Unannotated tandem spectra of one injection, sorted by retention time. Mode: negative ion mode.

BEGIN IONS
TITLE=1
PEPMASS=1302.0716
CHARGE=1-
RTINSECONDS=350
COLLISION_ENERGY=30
259.2422 5
303.2329 100
304.2271 8
304.2622 9
331.2635 6
416.9454 5
460.2234 5
464.3191 8
748.3347 5
750.5477 54
END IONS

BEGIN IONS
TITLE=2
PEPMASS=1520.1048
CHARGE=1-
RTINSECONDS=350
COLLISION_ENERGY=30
86.5850 25
173.6766 20
259.7304 21
283.2666 26
303.2333 28
304.2503 100
305.2512 98
750.5447 30
768.5295 22
969.2037 24
END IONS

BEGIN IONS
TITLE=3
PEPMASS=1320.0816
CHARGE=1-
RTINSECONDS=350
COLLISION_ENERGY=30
73.0159 20
166.1710 22
216.1613 19
283.2657 25
304.2420 100
305.2477 91
518.1928 19
608.1061 20
647.7470 21
711.3698 42
END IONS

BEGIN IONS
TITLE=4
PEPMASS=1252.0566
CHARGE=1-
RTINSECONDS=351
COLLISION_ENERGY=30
255.2326 33
281.2486 100
304.2626 6
436.2856 8
700.5300 64
END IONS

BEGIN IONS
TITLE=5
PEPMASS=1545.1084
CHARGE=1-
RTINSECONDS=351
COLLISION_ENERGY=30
95.2155 38
121.0308 39
161.1677 44
177.7621 55
296.8490 56
304.2647 100
510.2557 47
559.0527 64
622.9101 43
711.4833 55
END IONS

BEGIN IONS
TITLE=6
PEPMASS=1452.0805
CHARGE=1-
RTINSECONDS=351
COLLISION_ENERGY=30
78.9576 8
196.0368 7
255.2333 25
259.2432 8
281.2486 97
303.2333 100
446.3026 7
464.3132 11
700.5275 35
750.5455 41
END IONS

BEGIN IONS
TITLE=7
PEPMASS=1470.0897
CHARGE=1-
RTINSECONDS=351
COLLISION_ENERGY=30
93.1061 12
250.0969 13
281.2492 82
283.2648 29
304.2400 71
305.2485 100
700.5322 25
768.5528 26
END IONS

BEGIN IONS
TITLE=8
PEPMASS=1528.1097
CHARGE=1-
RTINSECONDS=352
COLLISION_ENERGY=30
85.6920 20
228.0573 20
267.2021 19
303.2330 95
304.2454 100
711.4698 26
733.2686 20
750.5485 32
776.5543 29
956.8055 18
END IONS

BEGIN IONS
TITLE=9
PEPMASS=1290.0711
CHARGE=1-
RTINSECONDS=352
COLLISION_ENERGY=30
75.9739 21
165.1912 18
173.1514 21
303.2339 42
304.2502 100
453.8406 19
750.5532 42
END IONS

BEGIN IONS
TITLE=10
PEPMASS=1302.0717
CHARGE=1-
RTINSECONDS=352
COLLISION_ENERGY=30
169.1902 4
259.2446 7
303.2330 100
304.2201 5
304.2556 21
351.9199 4
419.1727 5
464.3156 9
750.5471 84
END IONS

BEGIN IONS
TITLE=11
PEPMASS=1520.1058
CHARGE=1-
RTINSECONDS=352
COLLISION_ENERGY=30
283.2638 49
303.2336 100
304.2307 34
305.2479 90
306.2531 15
333.2807 26
750.5433 35
751.5493 34
768.5545 16
769.5587 31
END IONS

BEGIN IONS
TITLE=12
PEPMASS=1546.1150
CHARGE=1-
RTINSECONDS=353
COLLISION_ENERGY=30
74.0720 18
77.4995 16
292.1369 17
303.2337 35
304.2373 100
514.0040 19
788.6714 20
1432.4880 21
END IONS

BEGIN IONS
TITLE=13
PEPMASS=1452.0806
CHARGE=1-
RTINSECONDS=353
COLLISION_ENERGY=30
78.9578 8
140.0108 6
255.2334 21
259.2434 7
281.2487 100
303.2329 98
446.3055 6
464.3143 19
700.5297 66
750.5462 77
END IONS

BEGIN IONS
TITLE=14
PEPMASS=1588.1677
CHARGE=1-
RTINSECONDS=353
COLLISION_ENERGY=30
73.1151 16
92.7178 16
194.1627 17
269.4353 17
303.2341 87
304.2357 100
347.1217 15
711.4749 19
750.5412 60
751.5422 19
END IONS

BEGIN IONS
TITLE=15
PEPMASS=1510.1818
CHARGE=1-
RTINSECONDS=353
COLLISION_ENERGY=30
80.8503 6
84.4751 6
169.4199 7
202.0769 8
303.2322 100
304.2314 24
750.5396 33
751.5467 28
END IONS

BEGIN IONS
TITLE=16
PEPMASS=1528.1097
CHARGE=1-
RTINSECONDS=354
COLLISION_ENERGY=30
78.9579 7
196.0379 6
259.2414 9
303.2327 100
304.2550 20
329.2486 71
357.2810 7
464.3153 25
750.5482 50
776.5596 61
END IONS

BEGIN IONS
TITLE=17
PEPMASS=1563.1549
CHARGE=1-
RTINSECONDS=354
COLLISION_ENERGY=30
101.2199 18
118.6375 18
154.4309 17
178.7408 16
268.7386 19
303.2335 80
304.2454 100
712.2785 26
750.5433 20
END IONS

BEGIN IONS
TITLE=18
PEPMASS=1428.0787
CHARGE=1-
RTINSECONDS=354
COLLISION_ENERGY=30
185.8038 19
273.7895 17
281.2487 100
304.2311 61
304.2707 36
539.2319 17
700.5295 17
712.9833 19
713.1080 17
822.1162 17
END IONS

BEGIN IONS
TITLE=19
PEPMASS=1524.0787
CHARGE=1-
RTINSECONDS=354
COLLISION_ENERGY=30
133.6511 12
198.8215 12
302.9027 13
303.2318 100
304.2537 61
750.5533 14
968.3908 14
END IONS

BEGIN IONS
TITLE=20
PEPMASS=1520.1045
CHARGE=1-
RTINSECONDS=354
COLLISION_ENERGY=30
87.6957 20
160.1042 20
283.2669 24
303.2336 100
304.2599 55
305.2486 85
333.2786 23
711.4906 26
750.5393 38
1108.2289 22
END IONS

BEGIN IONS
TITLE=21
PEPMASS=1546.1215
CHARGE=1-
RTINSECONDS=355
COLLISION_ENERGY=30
140.8492 16
157.6100 21
220.1790 18
303.2330 28
304.2512 100
333.2804 19
563.5806 20
650.2209 18
713.2032 24
861.5191 18
END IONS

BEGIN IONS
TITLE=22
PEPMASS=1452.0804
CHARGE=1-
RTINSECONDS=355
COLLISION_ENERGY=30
255.2337 18
281.2480 100
303.2335 92
304.2270 18
304.2607 29
464.3187 17
700.5309 38
712.5119 16
750.5424 43
1084.9523 14
END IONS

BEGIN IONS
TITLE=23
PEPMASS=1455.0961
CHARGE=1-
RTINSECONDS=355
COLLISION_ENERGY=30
254.9114 11
281.2483 100
282.2521 22
303.2332 38
304.2400 67
304.2758 11
713.6675 17
727.5500 14
890.5231 11
959.9126 13
END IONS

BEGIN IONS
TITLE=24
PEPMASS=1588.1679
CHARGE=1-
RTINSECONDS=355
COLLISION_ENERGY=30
71.0688 18
81.1287 16
113.4918 17
166.0820 17
218.0607 19
303.2332 76
304.2440 100
556.5197 17
750.5516 22
751.5554 22
END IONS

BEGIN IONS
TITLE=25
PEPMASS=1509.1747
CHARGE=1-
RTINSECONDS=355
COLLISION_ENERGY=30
78.9575 5
86.5519 5
97.7593 5
259.2451 6
303.2329 100
304.2334 21
464.3127 9
712.9186 7
717.7002 5
750.5457 54
END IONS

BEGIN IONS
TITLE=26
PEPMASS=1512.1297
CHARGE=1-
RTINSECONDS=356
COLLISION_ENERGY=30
111.2967 6
234.2552 5
259.2460 6
281.2475 10
303.2326 100
304.2427 39
464.3170 19
617.6487 5
712.7611 9
750.5475 54
END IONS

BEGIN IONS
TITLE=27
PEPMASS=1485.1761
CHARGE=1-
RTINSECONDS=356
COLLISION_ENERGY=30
181.0457 6
281.2492 100
304.2352 18
304.2722 9
307.2638 7
526.6385 6
592.3803 7
713.1648 11
723.4813 6
726.5469 35
END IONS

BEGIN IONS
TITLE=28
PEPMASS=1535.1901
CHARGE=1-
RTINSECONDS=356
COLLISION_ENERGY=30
132.9456 18
303.2327 34
304.2516 100
329.2483 36
491.3433 18
607.7551 22
711.4954 32
776.5496 36
776.8620 24
867.4147 19
END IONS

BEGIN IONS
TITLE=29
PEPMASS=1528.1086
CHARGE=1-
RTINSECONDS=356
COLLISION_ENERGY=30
103.4377 27
137.0644 29
303.2316 48
304.2626 100
329.2474 28
581.6736 25
713.4207 50
776.5598 38
1348.5443 32
1451.9385 28
END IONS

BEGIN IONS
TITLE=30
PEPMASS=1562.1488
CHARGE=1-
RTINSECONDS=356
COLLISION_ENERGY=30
98.9453 19
108.4011 23
122.9004 19
166.1479 21
303.2345 19
304.2568 100
657.0599 23
712.7555 28
944.7521 25
1014.5320 24
END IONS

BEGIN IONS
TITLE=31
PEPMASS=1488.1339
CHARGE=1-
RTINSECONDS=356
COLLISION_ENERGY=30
265.7943 4
281.2485 100
304.2378 18
307.2631 14
462.3007 5
498.3518 4
656.7589 4
711.4889 6
726.5441 31
1019.8666 4
END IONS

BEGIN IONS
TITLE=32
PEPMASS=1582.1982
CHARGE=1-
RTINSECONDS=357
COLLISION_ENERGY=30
158.8026 11
255.2331 100
283.2636 23
304.2323 54
546.3426 13
707.8136 16
713.5844 21
746.5707 45
1119.9451 12
1304.4143 14
END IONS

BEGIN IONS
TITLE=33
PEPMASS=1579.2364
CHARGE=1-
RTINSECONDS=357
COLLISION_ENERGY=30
70.0935 17
94.4015 22
114.4151 19
176.8843 22
304.2274 39
304.2643 32
374.1521 20
402.2130 18
711.4559 26
743.6039 100
END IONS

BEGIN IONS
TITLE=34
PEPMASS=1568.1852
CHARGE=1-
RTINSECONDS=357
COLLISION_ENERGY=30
143.9273 13
255.2325 100
283.2628 15
304.2653 39
746.5651 56
953.4473 15
END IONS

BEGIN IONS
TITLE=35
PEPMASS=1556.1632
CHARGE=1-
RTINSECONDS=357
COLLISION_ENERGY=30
157.8349 23
281.2497 44
304.2343 82
304.2723 30
333.2802 100
711.4170 29
794.5734 91
877.6772 24
1109.2982 23
1424.5759 23
END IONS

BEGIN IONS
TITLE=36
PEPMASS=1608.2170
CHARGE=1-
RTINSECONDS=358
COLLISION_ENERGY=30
168.4512 23
255.2338 100
274.7209 21
304.2546 88
457.7305 28
500.3295 22
711.4406 36
746.5663 27
933.1479 24
1562.3557 22
END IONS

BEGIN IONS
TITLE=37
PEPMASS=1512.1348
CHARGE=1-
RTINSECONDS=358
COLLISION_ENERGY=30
113.2859 11
218.6708 10
241.0855 12
303.2322 100
304.2329 51
464.3213 14
712.8621 17
750.5438 71
996.0365 14
END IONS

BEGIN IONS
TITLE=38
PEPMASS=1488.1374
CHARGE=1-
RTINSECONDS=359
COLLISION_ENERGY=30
279.2326 100
281.2484 43
304.2500 40
307.2645 47
430.0200 8
464.3164 8
726.5463 67
END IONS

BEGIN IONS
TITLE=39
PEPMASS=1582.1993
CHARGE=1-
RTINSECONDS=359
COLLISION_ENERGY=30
123.0621 9
177.2317 9
255.2329 100
283.2644 39
304.2594 44
308.2280 10
605.7921 9
713.6570 9
746.5695 45
1233.8240 10
END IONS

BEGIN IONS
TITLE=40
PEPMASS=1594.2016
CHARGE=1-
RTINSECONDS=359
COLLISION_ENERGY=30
146.5721 22
166.3716 18
201.2481 18
255.2339 31
304.2495 100
309.2770 19
746.5706 38
772.5879 28
1267.1971 22
1328.0223 20
END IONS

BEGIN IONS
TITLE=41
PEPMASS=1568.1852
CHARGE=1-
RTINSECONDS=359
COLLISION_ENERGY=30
86.6020 16
91.2782 17
162.7542 18
255.2321 94
283.2642 22
304.2405 100
655.6102 18
659.6375 22
713.4097 26
746.5633 34
END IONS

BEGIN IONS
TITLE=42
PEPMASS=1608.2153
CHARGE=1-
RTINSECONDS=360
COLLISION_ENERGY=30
255.2332 100
281.2481 19
283.2654 23
304.2362 60
309.2805 18
545.2494 13
678.3306 13
714.2247 14
746.5689 27
772.5775 18
END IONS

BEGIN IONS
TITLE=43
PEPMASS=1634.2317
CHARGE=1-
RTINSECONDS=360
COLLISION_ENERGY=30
73.5976 24
82.2359 24
166.0812 23
255.2338 36
304.2540 100
309.2805 33
390.0313 26
711.4765 41
773.5897 39
821.2057 25
END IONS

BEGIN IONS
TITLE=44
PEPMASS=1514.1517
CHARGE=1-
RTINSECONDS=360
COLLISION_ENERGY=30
185.6889 9
279.2330 100
281.2495 10
304.2237 15
304.2634 28
307.2669 30
533.5779 9
713.2656 10
726.5443 30
945.9319 8
END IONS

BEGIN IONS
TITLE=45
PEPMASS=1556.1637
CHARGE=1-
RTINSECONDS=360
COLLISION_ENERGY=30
78.9578 11
96.0518 8
98.4364 9
283.2651 57
304.2335 44
305.2488 100
331.2643 44
399.4277 8
768.5510 33
794.5794 28
END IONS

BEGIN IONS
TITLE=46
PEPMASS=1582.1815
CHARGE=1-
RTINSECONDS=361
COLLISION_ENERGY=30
80.0939 9
223.3194 8
283.2632 60
304.2369 38
331.2646 100
490.5156 10
711.4422 13
794.5762 59
906.0704 10
1329.1476 10
END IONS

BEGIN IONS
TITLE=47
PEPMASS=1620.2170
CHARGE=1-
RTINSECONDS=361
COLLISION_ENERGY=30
119.5408 19
157.6765 18
252.3472 22
281.2488 45
283.2647 27
304.2585 100
340.2192 19
518.4016 24
713.4111 35
772.5834 29
END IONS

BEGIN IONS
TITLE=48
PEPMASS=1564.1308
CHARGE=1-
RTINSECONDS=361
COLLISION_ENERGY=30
78.2726 18
110.9862 20
209.5982 19
283.2636 72
304.2471 100
305.2490 25
331.2651 33
486.3445 21
711.4953 21
1172.6750 18
END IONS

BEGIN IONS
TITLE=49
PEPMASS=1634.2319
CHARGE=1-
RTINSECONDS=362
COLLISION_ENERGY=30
214.2783 7
281.2480 100
282.2525 15
283.2655 35
304.2306 26
713.6554 12
772.5848 27
773.5885 31
1134.5261 7
1282.4915 7
END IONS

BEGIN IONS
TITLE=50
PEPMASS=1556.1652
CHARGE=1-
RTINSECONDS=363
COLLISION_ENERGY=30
73.3615 4
140.0106 5
283.2643 42
284.2661 13
304.2507 22
305.2488 100
306.2526 26
480.3119 7
768.5576 38
769.5599 47
END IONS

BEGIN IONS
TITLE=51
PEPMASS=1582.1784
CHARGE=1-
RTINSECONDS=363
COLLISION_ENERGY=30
140.0107 5
163.2726 4
283.2639 51
304.2574 16
305.2485 9
331.2648 100
480.3075 7
594.5164 4
619.8558 4
794.5730 52
END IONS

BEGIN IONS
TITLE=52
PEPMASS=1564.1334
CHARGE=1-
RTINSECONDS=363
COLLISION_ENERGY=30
87.2705 18
283.2642 68
304.2369 100
305.2491 64
331.2640 59
332.2676 21
713.9564 21
795.5723 21
848.8785 19
1490.5272 19
END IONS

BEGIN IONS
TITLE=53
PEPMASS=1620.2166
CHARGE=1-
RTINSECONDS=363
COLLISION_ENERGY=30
86.0410 17
115.3808 19
281.2496 93
283.2638 25
304.2515 100
332.1130 23
711.4489 29
772.5859 31
1024.3110 20
1402.9515 20
END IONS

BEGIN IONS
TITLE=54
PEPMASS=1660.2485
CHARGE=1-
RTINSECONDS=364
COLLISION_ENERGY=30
79.1538 19
82.1128 18
189.7263 21
192.9488 19
281.2488 100
304.2266 22
304.2606 44
359.3296 18
521.0460 21
711.4132 22
END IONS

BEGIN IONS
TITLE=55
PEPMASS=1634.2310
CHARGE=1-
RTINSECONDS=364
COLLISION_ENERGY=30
78.0022 5
102.9264 7
108.9698 5
163.2734 6
220.1684 5
281.2486 100
283.2654 38
304.2305 18
772.5817 43
END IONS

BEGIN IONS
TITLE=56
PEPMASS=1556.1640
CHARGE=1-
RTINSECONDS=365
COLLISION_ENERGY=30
145.7219 4
196.2775 4
283.2641 42
304.2498 20
305.2487 100
480.3014 5
712.8087 5
768.5593 55
804.2470 5
867.3040 5
END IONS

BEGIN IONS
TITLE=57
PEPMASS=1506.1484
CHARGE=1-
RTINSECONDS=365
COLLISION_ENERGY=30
108.8811 6
229.5085 6
255.2341 20
269.2489 100
304.2526 19
473.0619 6
700.5280 6
718.5378 50
893.3451 6
1498.6183 6
END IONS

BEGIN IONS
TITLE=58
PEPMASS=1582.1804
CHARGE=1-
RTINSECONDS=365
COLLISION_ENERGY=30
223.7944 19
283.2642 75
304.2300 67
305.2501 62
331.2647 100
332.2693 22
348.1263 20
532.2352 22
713.6085 20
984.1937 20
END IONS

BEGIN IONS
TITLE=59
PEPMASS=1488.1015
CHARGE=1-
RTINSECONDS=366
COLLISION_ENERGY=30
269.2464 91
304.2241 48
304.2656 68
305.2493 100
350.9342 28
353.7122 24
620.1594 29
800.3287 30
999.9777 29
END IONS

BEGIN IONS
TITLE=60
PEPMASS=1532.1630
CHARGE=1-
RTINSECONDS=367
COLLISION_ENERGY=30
94.3732 9
255.2327 15
269.2483 100
281.2484 13
283.2656 9
304.2167 16
304.2565 40
327.4663 10
394.6776 10
718.5316 33
END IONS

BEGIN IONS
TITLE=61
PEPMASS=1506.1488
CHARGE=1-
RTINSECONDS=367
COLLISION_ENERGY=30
151.2879 14
209.8521 14
255.2340 19
269.2480 100
270.2499 16
280.7241 13
304.2519 65
357.8856 15
486.5972 14
719.5397 23
END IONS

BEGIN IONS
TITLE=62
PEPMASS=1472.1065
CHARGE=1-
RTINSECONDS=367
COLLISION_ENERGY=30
269.2501 100
304.2307 48
305.2498 32
333.2790 27
376.1701 24
666.1862 26
711.4200 43
718.5378 46
752.5482 47
END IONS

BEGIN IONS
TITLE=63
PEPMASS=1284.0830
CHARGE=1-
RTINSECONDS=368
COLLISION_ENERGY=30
187.8908 9
269.2487 100
296.3091 9
304.2168 13
304.2539 42
657.4016 10
711.5232 14
718.5410 47
END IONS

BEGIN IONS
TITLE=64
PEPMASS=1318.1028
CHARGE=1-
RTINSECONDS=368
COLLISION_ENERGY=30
86.9536 23
122.1186 21
304.2271 43
304.2639 69
305.2487 32
333.2802 97
712.6734 39
752.5584 100
985.3135 28
END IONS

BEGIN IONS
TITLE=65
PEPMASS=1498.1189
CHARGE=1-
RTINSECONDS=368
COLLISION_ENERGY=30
281.2487 100
283.2621 20
304.2215 28
304.2572 74
305.2498 24
309.2809 25
333.2812 97
711.3712 20
744.5605 29
752.5609 33
END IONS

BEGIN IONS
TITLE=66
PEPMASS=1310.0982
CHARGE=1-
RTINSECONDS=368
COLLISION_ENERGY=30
179.9043 8
281.2484 100
283.2647 39
304.2632 17
388.7560 8
712.7445 15
744.5548 35
847.4648 7
1075.0654 9
1280.9319 7
END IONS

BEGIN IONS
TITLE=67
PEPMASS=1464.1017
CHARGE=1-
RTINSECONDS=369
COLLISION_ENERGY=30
255.2331 26
269.2492 100
281.2492 97
283.2638 27
304.2343 83
304.2724 29
711.3464 22
718.5344 38
744.5522 26
1296.6805 20
END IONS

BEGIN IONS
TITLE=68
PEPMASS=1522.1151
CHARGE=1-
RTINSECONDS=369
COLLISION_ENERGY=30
93.1653 22
117.7233 21
138.4597 22
281.2456 27
304.2459 100
333.2798 34
433.8475 24
751.0917 21
1096.4493 23
END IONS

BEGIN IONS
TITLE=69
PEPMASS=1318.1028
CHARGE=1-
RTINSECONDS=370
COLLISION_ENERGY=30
304.2504 11
305.2483 10
333.2801 100
418.2755 4
436.2849 10
752.5615 45
END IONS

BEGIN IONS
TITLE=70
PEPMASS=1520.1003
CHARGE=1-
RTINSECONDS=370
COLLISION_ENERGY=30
281.2490 80
283.2634 29
304.2274 29
304.2634 23
333.2801 100
394.1174 16
616.5898 16
711.3927 21
752.5663 19
1390.9728 17
END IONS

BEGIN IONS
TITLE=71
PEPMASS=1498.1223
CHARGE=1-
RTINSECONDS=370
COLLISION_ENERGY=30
78.9576 8
140.0110 3
281.2486 100
283.2643 36
304.2475 9
305.2492 11
333.2798 91
436.2843 8
744.5569 35
752.5609 49
END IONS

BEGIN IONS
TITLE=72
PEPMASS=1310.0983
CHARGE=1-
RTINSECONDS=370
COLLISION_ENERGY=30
281.2487 100
281.2839 3
283.2644 35
304.2277 5
744.5567 41
END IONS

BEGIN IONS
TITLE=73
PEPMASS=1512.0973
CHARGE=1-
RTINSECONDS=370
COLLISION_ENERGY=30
281.2484 100
283.2645 20
304.2366 38
349.7263 11
383.6039 11
491.3098 11
711.4593 15
738.4504 11
744.5547 22
1342.5247 12
END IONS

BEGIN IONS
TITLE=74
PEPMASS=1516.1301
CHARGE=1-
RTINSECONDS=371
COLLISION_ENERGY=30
83.6747 9
90.5884 11
281.2486 100
283.2601 12
304.2387 39
309.2795 35
601.7902 10
711.4084 10
770.5718 16
1351.9459 10
END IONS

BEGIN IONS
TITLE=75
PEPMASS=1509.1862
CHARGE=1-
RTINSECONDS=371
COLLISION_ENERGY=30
122.3994 8
169.5857 12
204.8297 10
304.2422 48
333.2810 100
334.2846 42
711.8431 13
752.5612 21
753.5660 14
947.3838 9
END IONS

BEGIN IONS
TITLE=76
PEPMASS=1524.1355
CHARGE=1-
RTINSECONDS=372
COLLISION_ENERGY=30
90.2658 14
97.7561 13
215.7705 14
281.2470 66
304.2458 68
333.2788 100
711.5254 18
744.5502 42
752.5594 18
778.5759 28
END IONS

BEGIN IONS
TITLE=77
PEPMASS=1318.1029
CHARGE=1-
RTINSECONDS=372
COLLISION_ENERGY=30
304.2444 32
305.2502 7
333.2801 100
436.2849 8
496.4821 6
584.8667 5
711.9825 7
752.5601 52
779.3662 5
1140.7472 5
END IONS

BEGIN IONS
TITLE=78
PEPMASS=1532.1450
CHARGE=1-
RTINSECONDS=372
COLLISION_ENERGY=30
120.7121 14
173.5281 13
281.2490 25
304.2267 18
304.2625 29
324.6006 15
333.2786 100
374.5380 14
411.9954 13
489.8225 13
END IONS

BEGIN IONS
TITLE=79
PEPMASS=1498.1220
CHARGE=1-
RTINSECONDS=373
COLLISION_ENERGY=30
140.0114 5
281.2481 100
283.2651 43
304.2348 16
305.2500 16
333.2796 98
436.2838 7
711.5454 6
744.5541 28
752.5590 37
END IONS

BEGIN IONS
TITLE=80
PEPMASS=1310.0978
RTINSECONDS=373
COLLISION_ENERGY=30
71.0125 20
89.0234 16
100.0392 38
101.0235 22
113.0230 100
161.0450 37
281.2487 65
304.2418 50
711.3923 13
744.5546 42
END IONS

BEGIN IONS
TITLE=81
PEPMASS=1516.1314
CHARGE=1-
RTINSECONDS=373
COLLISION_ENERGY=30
93.5500 11
190.9908 10
281.2487 100
283.2634 21
304.2581 40
309.2798 47
446.0590 10
744.5529 17
770.5682 13
1036.7524 10
END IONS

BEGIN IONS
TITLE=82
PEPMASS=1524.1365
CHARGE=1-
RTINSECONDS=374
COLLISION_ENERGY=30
77.9957 19
82.4553 19
143.2873 18
240.6914 18
281.2491 100
304.2562 81
333.2809 80
579.8271 19
711.8289 23
778.5678 28
END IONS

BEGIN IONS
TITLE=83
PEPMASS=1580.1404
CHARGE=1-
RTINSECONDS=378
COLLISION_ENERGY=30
242.4731 12
304.2359 48
331.2656 100
332.2658 21
369.5572 13
520.5397 12
678.1670 12
778.5796 17
779.5733 16
1417.6171 14
END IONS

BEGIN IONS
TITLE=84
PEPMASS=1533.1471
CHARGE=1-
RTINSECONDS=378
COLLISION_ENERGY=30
86.6521 20
93.8716 18
96.4778 20
108.3453 21
304.2321 73
305.2499 88
331.2650 100
333.2836 22
778.5709 34
786.6275 21
END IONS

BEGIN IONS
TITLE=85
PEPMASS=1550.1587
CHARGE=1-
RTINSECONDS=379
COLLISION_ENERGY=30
101.2064 15
103.1836 17
150.5555 17
265.6582 19
304.2303 53
307.2627 23
331.2634 100
711.4631 20
778.5641 33
892.5784 18
END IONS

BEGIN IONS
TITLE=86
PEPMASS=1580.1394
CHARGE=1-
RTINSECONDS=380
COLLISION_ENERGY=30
72.8892 8
78.6700 8
199.8159 9
253.5635 9
304.2612 19
331.2644 100
332.2662 36
464.3151 14
778.5775 13
779.5722 17
END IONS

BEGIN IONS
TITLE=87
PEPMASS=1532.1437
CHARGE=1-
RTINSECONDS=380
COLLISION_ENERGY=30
78.9579 6
181.5709 7
189.3373 6
304.2339 29
305.2484 91
331.2651 100
464.3158 28
752.5593 53
778.5757 59
1487.7720 7
END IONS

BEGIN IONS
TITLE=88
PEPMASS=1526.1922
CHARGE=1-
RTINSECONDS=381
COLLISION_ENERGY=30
126.6706 9
194.9986 9
304.2545 35
331.2644 100
464.3191 11
598.7961 10
711.5077 11
732.5822 10
778.5828 56
811.5795 9
END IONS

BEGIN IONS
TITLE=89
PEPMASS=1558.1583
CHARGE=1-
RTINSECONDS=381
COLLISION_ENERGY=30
78.9576 4
107.8204 3
121.2000 3
214.2740 3
304.2496 21
331.2642 100
464.3141 11
711.5664 3
778.5771 46
1377.6254 3
END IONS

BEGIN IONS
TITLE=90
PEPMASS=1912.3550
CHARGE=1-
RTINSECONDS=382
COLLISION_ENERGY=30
183.6497 13
304.2227 27
304.2644 21
331.2645 100
332.2668 22
464.3135 13
525.5002 14
572.5620 13
711.4496 18
778.5746 22
END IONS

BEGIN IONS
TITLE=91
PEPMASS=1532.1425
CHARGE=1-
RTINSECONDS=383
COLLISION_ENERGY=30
109.7409 17
135.5561 19
146.0965 18
304.2448 100
305.2484 91
331.2644 66
752.5645 31
778.5759 28
1048.0076 19
1094.6659 18
END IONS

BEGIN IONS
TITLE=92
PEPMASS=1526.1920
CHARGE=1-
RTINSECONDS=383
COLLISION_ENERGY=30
80.7099 18
118.1537 19
179.2397 19
261.4961 21
304.2387 97
331.2639 100
778.5746 36
END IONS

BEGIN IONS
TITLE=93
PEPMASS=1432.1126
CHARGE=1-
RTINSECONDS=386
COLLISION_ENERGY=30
255.2327 96
304.2601 28
309.2800 100
555.2852 13
579.0923 14
702.5455 46
712.2276 16
728.5587 29
757.8757 15
END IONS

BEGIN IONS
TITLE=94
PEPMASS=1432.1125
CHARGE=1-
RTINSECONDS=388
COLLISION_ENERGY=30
255.2323 100
281.2487 63
292.1996 18
304.2321 78
309.2805 64
438.2003 19
712.5829 33
728.5675 41
872.5458 18
END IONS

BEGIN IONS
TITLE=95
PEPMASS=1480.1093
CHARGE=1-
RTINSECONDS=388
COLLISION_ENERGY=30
78.9574 7
114.0168 4
171.1740 5
281.2486 100
304.2272 9
304.2607 9
309.2802 50
728.5587 25
END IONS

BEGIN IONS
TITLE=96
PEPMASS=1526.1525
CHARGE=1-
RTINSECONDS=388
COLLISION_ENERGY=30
249.7771 21
281.2491 97
283.2649 25
304.2428 100
309.2809 27
333.2810 98
580.7361 21
584.6243 22
773.3997 23
796.5866 26
END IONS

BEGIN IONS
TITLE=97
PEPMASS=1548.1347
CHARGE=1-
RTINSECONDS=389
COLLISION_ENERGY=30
72.7010 14
281.2499 100
283.2651 24
304.2330 65
304.2724 24
333.2797 78
685.9529 16
711.5120 19
711.6487 16
728.5669 31
END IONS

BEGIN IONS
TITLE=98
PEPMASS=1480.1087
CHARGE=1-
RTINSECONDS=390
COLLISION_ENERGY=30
281.2484 100
304.2254 13
304.2652 16
309.2850 7
328.8738 6
713.6200 11
728.5579 24
1218.2053 7
END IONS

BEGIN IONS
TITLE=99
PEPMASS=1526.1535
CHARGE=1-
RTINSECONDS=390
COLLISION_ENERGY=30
166.6008 9
241.1930 8
281.2484 100
283.2655 53
304.2323 34
333.2805 99
454.2461 8
728.5588 38
796.5917 59
811.2166 8
END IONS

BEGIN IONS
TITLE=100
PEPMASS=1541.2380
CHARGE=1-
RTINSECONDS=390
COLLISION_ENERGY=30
78.9577 5
281.2156 5
281.2488 100
281.2830 4
282.2516 19
304.2423 20
713.9164 5
728.5596 26
729.5597 13
1047.9596 4
END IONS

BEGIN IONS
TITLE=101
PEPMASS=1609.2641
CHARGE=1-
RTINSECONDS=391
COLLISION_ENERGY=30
71.8225 13
147.1564 13
264.1540 14
283.2645 76
304.2477 69
333.2801 100
334.2839 23
574.4259 15
796.5835 61
797.5876 20
END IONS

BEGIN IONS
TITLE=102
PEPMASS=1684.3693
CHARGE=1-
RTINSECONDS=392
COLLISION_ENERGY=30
78.9577 69
168.0423 62
223.2339 6
231.5343 6
304.2253 10
304.2654 14
713.3533 12
797.6573 100
798.6575 74
840.8718 6
END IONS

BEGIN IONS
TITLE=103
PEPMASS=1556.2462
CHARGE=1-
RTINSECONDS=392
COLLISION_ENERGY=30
73.5081 14
74.3542 13
84.6336 13
85.8677 14
281.2486 100
282.2513 26
304.2324 56
304.2692 17
680.6754 17
728.5652 29
END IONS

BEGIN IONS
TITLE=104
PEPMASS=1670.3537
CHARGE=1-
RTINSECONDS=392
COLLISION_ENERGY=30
78.9575 100
88.8506 11
168.0433 77
181.6339 10
243.8778 11
246.0883 11
304.2468 61
797.6575 96
798.6632 82
1665.7078 15
END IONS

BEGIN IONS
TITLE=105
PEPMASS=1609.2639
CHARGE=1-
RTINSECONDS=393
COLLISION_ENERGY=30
78.9577 7
87.5486 7
283.2629 26
304.2452 43
333.2789 100
334.2806 22
713.1693 10
796.5875 28
797.5861 13
1059.8579 7
END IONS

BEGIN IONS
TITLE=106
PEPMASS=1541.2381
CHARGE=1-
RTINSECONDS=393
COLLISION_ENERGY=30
79.4466 5
107.4145 6
195.1957 8
281.2489 100
282.2531 10
304.2351 31
714.2737 11
728.5544 43
729.5615 27
1381.2198 7
END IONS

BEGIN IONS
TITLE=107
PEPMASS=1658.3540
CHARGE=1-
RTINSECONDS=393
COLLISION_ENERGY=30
78.9578 100
168.0424 80
189.4838 16
304.2567 93
624.6342 17
713.4182 26
771.6400 34
772.6419 35
797.6540 69
798.6568 67
END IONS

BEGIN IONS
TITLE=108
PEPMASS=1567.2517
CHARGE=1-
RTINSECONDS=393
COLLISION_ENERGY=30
304.2368 57
307.2655 30
309.2790 31
335.2964 34
627.8597 18
655.5743 20
711.3860 18
711.5153 22
754.5704 100
924.0059 22
END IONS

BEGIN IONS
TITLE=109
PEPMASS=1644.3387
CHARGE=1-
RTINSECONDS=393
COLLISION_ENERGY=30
78.9578 31
167.7963 20
257.7135 20
304.2536 100
455.8004 20
476.1983 22
514.1631 22
711.4828 29
771.6436 25
797.6703 24
END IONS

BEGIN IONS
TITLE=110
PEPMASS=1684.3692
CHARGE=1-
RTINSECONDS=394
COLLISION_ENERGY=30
78.9577 64
168.0423 57
304.2366 10
797.6559 100
798.6581 94
END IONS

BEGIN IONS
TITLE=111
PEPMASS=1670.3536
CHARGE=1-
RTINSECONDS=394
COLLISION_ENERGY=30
78.9579 84
168.0417 75
299.8564 11
304.2402 63
372.4983 11
434.6813 11
714.3185 17
797.6567 92
798.6580 100
1216.7557 13
END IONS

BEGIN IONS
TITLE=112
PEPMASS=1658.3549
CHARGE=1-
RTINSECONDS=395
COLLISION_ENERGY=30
78.9577 100
168.0422 100
304.2521 48
342.2750 9
569.6093 9
763.6953 9
771.6380 60
772.6429 58
797.6556 57
798.6574 70
END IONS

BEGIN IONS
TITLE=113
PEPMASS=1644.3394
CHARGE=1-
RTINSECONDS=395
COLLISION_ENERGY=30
78.9580 23
181.2268 17
194.1026 17
205.1129 17
304.2537 100
416.2433 18
419.4898 19
797.6542 31
798.6520 32
1484.0551 22
END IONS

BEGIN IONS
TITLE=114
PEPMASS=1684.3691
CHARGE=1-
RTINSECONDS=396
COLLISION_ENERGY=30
78.9579 69
90.5734 9
168.0424 82
304.2294 40
661.5596 10
689.0419 11
714.1152 19
797.6564 100
798.6581 85
1320.9393 10
END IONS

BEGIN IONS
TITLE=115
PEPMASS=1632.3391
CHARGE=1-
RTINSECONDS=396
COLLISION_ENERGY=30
115.6231 18
141.2058 19
149.8451 19
168.0426 18
304.2481 100
548.0456 18
695.0864 18
711.4473 18
772.6547 20
1200.8726 22
END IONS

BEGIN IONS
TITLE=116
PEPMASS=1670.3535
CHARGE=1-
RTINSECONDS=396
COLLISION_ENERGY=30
78.9578 87
168.0420 34
210.8611 25
304.2291 65
304.2708 42
488.5169 28
797.6447 42
798.6557 100
1320.8380 29
1379.4144 31
END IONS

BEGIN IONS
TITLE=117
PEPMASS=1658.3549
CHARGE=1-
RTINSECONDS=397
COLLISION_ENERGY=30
78.9580 41
96.4471 23
168.0419 33
231.4096 24
304.2351 100
420.3903 25
711.4471 34
771.6315 37
797.6584 32
1274.2588 24
END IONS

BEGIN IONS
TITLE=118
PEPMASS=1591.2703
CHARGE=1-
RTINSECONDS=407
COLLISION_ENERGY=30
98.9030 11
262.4062 10
304.2523 57
333.2792 100
334.2838 21
563.6512 12
591.1909 11
713.3663 21
780.5955 41
781.5953 47
END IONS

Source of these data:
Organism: Homo sapiens
Mass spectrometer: Thermo Q Exactive HF hybrid Orbitrap
Mass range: highmz
Material: iPSC-derived cardiomyocytes
Method: reversed phase C18, negative mode
Time: 12 days
Genotype: HADHA mutant
Treatment: fatty acid supplementation
Data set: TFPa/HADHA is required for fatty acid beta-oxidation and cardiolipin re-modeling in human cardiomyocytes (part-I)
